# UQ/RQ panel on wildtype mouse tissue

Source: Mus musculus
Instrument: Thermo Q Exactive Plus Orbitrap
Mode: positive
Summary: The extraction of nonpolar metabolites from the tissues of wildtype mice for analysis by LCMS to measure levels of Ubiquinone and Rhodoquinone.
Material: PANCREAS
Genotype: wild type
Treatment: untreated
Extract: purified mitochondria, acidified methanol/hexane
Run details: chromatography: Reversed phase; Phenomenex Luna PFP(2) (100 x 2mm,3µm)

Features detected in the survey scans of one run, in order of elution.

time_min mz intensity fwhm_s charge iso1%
2.98 777.564 2.2e4 1 - -
2.99 656.567 2.3e4 66 1 34
2.99 817.676 4.1e4 44 - -
2.99 861.514 3.2e4 4 - -
2.99 942.489 2.3e4 54 - -
2.99 879.560 2.1e4 14 - -
3.00 718.548 3.4e4 39 - -
3.00 903.590 3.6e4 17 - -
3.00 630.550 5.3e4 62 - -
3.00 777.556 2.6e4 28 - -
3.01 708.498 3.1e4 24 1 46
3.01 928.583 2.8e4 4 - -
3.02 875.488 4.3e4 59 - -
3.04 631.559 2.4e4 24 - -
3.05 957.524 2.4e4 47 - -
3.06 957.526 2.4e4 13 - -
3.08 907.627 4.0e4 13 - -
3.08 886.550 3.0e4 8 - -
3.09 813.699 4.0e4 7 - -
3.09 882.509 2.2e4 47 - -
3.10 776.551 4.3e4 21 - -
3.11 854.575 2.4e4 7 - -
3.12 864.538 2.7e4 14 - -
3.12 835.603 2.1e4 9 - -
3.14 804.559 2.2e4 38 - -
3.14 820.587 2.1e4 13 - -
3.16 813.678 4.8e4 17 - -
3.16 865.560 2.4e4 10 - -
3.17 932.515 2.1e4 27 - -
3.18 828.507 2.3e4 6 - -
3.23 832.600 2.1e4 29 - -
3.24 773.616 2.3e4 24 - -
3.26 816.581 3.8e4 5 - -
3.26 832.584 2.1e4 6 1 56
3.27 788.922 2.2e4 14 - -
3.30 907.626 4.0e4 8 - -
3.30 880.488 3.9e4 4 - -
3.33 835.603 2.9e4 12 - -
3.34 864.544 3.0e4 31 1 66
3.35 601.523 2.2e4 6 - -
3.39 759.221 4.9e4 77 - -
3.44 880.513 3.6e4 4 - -
3.48 777.554 2.1e4 12 - -
3.49 886.558 2.6e4 4 - -
3.51 878.560 4.0e4 24 - -
3.53 601.522 2.1e4 6 - -
3.54 788.921 2.2e4 6 - -
3.55 865.555 2.4e4 4 - -
3.60 832.583 2.4e4 5 - -
3.61 865.569 2.4e4 4 - -
3.67 886.560 2.6e4 9 - -
3.69 878.557 3.9e4 9 - -
3.70 758.226 6.8e4 59 - -
3.72 816.580 4.3e4 15 - -
3.74 907.601 3.2e4 6 - -
3.78 820.586 2.4e4 12 - -
3.79 863.550 3.9e4 58 - -
3.79 601.523 2.7e4 13 - -
3.79 834.242 2.5e4 72 1 64
3.84 877.562 5.1e4 67 - -
3.84 776.552 4.6e4 35 - -
3.85 863.544 3.8e4 10 - -
3.85 700.577 3.1e4 4 - -
3.86 886.551 3.1e4 23 - -
3.86 865.566 2.6e4 14 - -
3.86 845.602 2.2e4 9 - -
3.86 631.558 2.1e4 11 1 38
3.87 844.611 3.8e4 50 - -
3.87 946.575 2.9e4 4 - -
3.87 836.285 2.6e4 56 - -
3.88 880.487 4.7e4 40 - -
3.88 907.625 4.4e4 28 - -
3.88 693.453 2.2e4 4 - -
3.89 878.571 5.1e4 11 - -
3.89 928.585 3.0e4 21 - -
3.90 885.549 6.3e4 81 - -
3.90 852.549 2.9e4 9 - -
3.91 626.523 5.4e4 95 - -
3.91 824.636 4.4e4 5 - -
3.91 654.550 2.9e4 13 - -
3.92 800.539 6.9e4 9 - -
3.92 771.586 6.1e4 15 - -
3.92 729.554 2.7e4 5 - -
3.92 634.542 2.7e4 2 - -
3.92 829.555 2.4e4 3 - -
3.92 735.710 2.2e4 8 - -
3.93 718.576 7.5e4 8 - -
3.93 948.743 7.5e4 8 1 50
3.93 830.562 7.4e4 5 1 49
3.93 789.314 6.1e4 9 - -
3.93 872.717 5.3e4 7 - -
3.93 896.706 4.7e4 9 1 60
3.93 801.557 4.0e4 4 - -
3.93 918.688 2.9e4 7 - -
3.94 914.764 7.0e4 11 - -
3.94 898.735 6.6e4 9 1 61
3.94 737.591 6.2e4 10 - -
3.94 950.764 6.0e4 11 1 59
3.94 940.770 5.5e4 6 - -
3.94 743.566 3.9e4 11 - -
